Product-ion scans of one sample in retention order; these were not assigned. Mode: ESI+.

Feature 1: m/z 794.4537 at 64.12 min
"184.073","29"; "252.268","12"; "264.268","100"; "282.279","11"; "616.638","4"

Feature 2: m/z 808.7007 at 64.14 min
"184.073","38"; "252.269","12"; "264.269","100"; "265.272","7"; "266.284","12"; "278.284","98"; "279.288","8"; "282.279","11";
"292.300","4"; "296.295","11"; "628.638","4"; "630.655","9"; "646.649","5"

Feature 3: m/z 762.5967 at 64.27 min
"184.041","100"; "184.974","11"; "534.687","3"; "577.625","6"; "743.837","4"; "744.854","8"

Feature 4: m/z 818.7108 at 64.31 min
"125.000","4"; "184.073","100"; "185.077","22"; "186.077","11"

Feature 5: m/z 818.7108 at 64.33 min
"184.014","100"; "184.980","31"; "186.018","15"; "800.773","36"

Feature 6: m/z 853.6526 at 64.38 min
"162.955","42"; "184.073","100"; "185.077","13"; "425.398","4"; "426.401","6"; "712.629","10"; "794.579","21"

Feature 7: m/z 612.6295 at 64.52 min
"262.288","75"; "264.242","21"; "355.102","56"; "356.122","39"; "357.108","100"; "373.163","7"; "547.790","8"; "554.584","7";
"559.643","10"; "577.722","8"; "579.092","12"; "593.802","8"; "594.756","55"; "595.659","14"

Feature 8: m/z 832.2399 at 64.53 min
"149.045","37"; "167.055","11"; "184.073","24"; "221.084","41"; "225.043","23"; "239.095","27"; "281.051","30"; "285.009","30";
"299.062","53"; "341.018","16"; "344.976","12"; "355.070","100"; "359.028","31"; "415.036","24"

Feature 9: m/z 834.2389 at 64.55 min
"149.045","53"; "184.073","34"; "221.084","53"; "225.042","28"; "239.094","35"; "281.051","34"; "285.009","28"; "299.061","63";
"300.062","22"; "301.058","21"; "355.069","100"; "356.070","49"; "357.067","66"; "359.028","28"

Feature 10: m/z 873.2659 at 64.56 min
"125.000","3"; "146.982","11"; "184.073","100"; "185.077","6"; "274.969","5"; "689.583","4"; "761.515","4"; "813.579","7";
"814.582","3"

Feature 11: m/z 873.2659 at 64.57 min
"184.071","16"; "599.623","14"; "687.631","36"; "799.026","6"; "812.879","24"; "813.793","100"; "814.827","56"; "817.881","11";
"827.150","7"; "836.944","10"; "840.892","11"; "854.956","84"; "855.892","42"; "856.824","6"

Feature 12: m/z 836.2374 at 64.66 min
"149.045","57"; "184.073","87"; "221.084","47"; "225.043","28"; "239.094","31"; "287.007","28"; "299.061","42"; "301.058","50";
"355.069","60"; "356.070","50"; "357.067","100"; "358.068","39"; "361.026","33"; "652.599","50"

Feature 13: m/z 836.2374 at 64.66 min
"281.065","15"; "282.061","11"; "283.027","21"; "355.106","55"; "356.118","56"; "357.084","100"; "358.084","42"; "359.078","32";
"431.142","13"; "505.158","15"; "507.175","14"; "776.707","51"; "777.695","29"; "819.198","19"

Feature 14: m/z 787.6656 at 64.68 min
"184.041","100"; "185.031","7"; "646.701","6"; "768.806","6"; "769.825","33"

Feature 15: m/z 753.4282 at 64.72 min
"340.026","19"; "361.384","39"; "379.412","100"; "392.403","10"; "393.406","6"; "622.805","7"; "696.730","5"; "697.736","7";
"734.918","5"; "736.264","57"

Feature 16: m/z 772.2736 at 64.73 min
"149.045","63"; "167.055","20"; "184.073","78"; "207.032","5"; "221.084","100"; "225.043","82"; "227.022","4"; "239.095","69";
"281.051","30"; "295.103","36"; "299.062","51"; "313.113","7"; "355.069","14"; "369.121","15"

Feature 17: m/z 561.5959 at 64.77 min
"123.136","4"; "151.194","4"; "165.181","5"; "351.393","4"; "393.461","5"; "477.564","8"; "487.594","4"; "503.694","14";
"505.668","5"; "519.715","6"; "525.651","6"; "542.705","9"; "543.665","100"; "544.618","9"

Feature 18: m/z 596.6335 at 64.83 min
"201.079","13"; "324.392","10"; "328.376","14"; "340.410","10"; "521.611","12"; "543.794","9"; "560.782","36"; "561.754","29";
"562.704","10"; "577.796","19"; "578.741","86"; "579.706","100"

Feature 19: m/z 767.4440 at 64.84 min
"340.080","17"; "375.455","33"; "393.477","100"; "625.698","4"; "626.655","16"; "636.870","3"; "650.888","7"; "693.779","3";
"707.716","4"; "710.722","4"; "711.690","26"; "748.958","11"; "749.831","37"; "750.573","40"

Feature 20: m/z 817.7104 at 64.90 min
"184.047","100"; "185.009","12"; "186.025","4"; "676.822","5"; "799.832","23"

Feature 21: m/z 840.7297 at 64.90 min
"125.000","3"; "146.982","13"; "184.073","100"; "185.077","5"; "207.998","4"; "656.625","7"; "657.631","40"; "781.625","30"

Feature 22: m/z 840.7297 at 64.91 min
"184.037","7"; "655.662","29"; "657.881","4"; "660.815","6"; "699.867","6"; "763.720","4"; "780.885","15"; "781.798","100";
"782.701","5"; "793.767","6"; "822.888","51"

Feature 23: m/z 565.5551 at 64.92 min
"169.138","14"; "253.285","26"; "281.334","37"; "291.330","24"; "297.322","25"; "299.300","15"; "309.358","100"; "310.329","14";
"327.390","13"; "536.683","84"; "537.692","60"; "546.675","50"; "547.640","83"; "548.630","16"

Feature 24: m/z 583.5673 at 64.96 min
"191.154","9"; "229.232","10"; "283.348","6"; "300.316","6"; "313.291","12"; "525.566","6"; "527.528","23"; "536.719","4";
"537.640","6"; "547.531","5"; "548.628","14"; "564.695","29"; "565.649","100"; "566.633","26"

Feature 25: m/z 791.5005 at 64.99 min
"184.021","14"; "322.005","23"; "323.022","7"; "418.474","51"; "436.514","100"; "560.821","6"; "606.816","5"; "607.710","36";
"612.730","11"; "651.663","33"; "668.780","22"; "773.775","11"; "775.011","38"; "775.644","25"

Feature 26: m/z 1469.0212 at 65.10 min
"816.051","39"; "843.815","54"; "853.624","50"; "862.733","35"; "868.921","36"; "869.680","67"; "877.772","39"; "878.566","43";
"884.891","37"; "895.752","76"; "897.739","100"; "1425.691","44"; "1450.531","50"; "1451.367","62"

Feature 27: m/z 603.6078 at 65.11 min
"379.367","9"; "393.396","10"; "407.469","9"; "421.451","11"; "435.479","11"; "449.501","11"; "463.520","14"; "477.534","13";
"491.566","10"; "505.584","11"; "519.604","13"; "547.637","8"; "567.695","10"; "585.685","100"

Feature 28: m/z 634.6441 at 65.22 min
"264.321","13"; "265.320","28"; "266.334","18"; "267.327","5"; "605.781","10"; "615.844","4"; "616.841","14"; "617.800","100";
"618.642","5"

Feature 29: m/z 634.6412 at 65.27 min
"264.290","34"; "265.286","42"; "266.281","14"; "282.302","5"; "283.302","6"; "369.457","5"; "603.804","5"; "604.758","15";
"615.879","35"; "616.747","100"; "617.504","4"

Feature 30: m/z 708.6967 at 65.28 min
"184.011","11"; "409.396","16"; "603.709","10"; "621.752","21"; "632.794","43"; "645.842","12"; "650.674","100"; "651.655","44";
"652.616","66"; "663.679","13"; "673.755","23"; "689.791","21"; "690.806","75"; "691.821","74"

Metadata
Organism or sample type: Homo sapiens
MS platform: LTQ Orbitrap Velos
Run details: time: 36 h; treatment: icMERS-CoV infection; method: lipidomics LC-MS/MS, HSST3 column, positive mode; material: primary lung fibroblasts
Dataset: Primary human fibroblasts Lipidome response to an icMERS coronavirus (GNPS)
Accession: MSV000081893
